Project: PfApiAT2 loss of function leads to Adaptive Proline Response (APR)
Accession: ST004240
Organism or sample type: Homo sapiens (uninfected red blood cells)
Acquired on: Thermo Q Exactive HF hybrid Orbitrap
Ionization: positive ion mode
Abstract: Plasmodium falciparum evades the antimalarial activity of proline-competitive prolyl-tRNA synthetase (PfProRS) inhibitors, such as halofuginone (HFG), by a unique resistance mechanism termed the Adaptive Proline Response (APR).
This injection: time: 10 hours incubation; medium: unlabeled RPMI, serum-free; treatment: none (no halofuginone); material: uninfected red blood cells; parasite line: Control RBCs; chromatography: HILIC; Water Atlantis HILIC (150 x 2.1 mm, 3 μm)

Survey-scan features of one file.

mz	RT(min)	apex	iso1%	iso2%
239.016	8.75	2.6e5	-	-
130.017	8.75	2.8e6	-	-
179.990	8.75	8.2e5	14	-
192.061	8.76	1.4e6	10	-
203.007	8.76	9.2e5	14	-
168.113	8.76	5.0e5	-	-
85.028	8.76	5.4e5	-	-
186.230	8.76	5.4e5	-	-
186.228	8.76	5.1e5	-	-
100.112	8.77	2.8e5	-	-
205.120	8.78	1.2e6	-	-
207.985	8.78	2.5e5	-	-
181.988	8.79	2.9e5	-	-
186.149	8.79	5.3e5	-	-
100.112	8.79	3.6e5	-	-
85.028	8.80	2.1e6	-	-
144.102	8.80	6.5e5	-	-
149.023	8.80	2.8e5	-	-
205.120	8.80	2.1e6	-	-
203.793	8.80	5.9e5	-	-
214.143	8.80	2.7e5	-	-
102.090	8.80	2.6e5	-	-
167.031	8.81	1.3e6	-	-
85.027	8.81	5.1e5	-	-
242.078	8.82	1.9e6	-	-
407.238	8.82	8.1e5	-	-
183.005	8.82	5.8e5	-	-
186.213	8.82	5.6e5	-	-
429.220	8.82	5.5e5	-	-
204.456	8.82	5.4e5	-	-
207.129	8.82	4.8e5	-	-
205.116	8.82	3.4e5	-	-
212.074	8.83	2.9e5	-	-
199.188	8.83	3.6e5	-	-
216.096	8.83	3.2e5	-	-
159.969	8.84	3.4e5	-	-
288.289	8.84	3.2e5	-	-
214.100	8.85	2.5e5	-	-
118.086	8.85	1.5e6	-	-
146.110	8.87	9.6e5	-	-
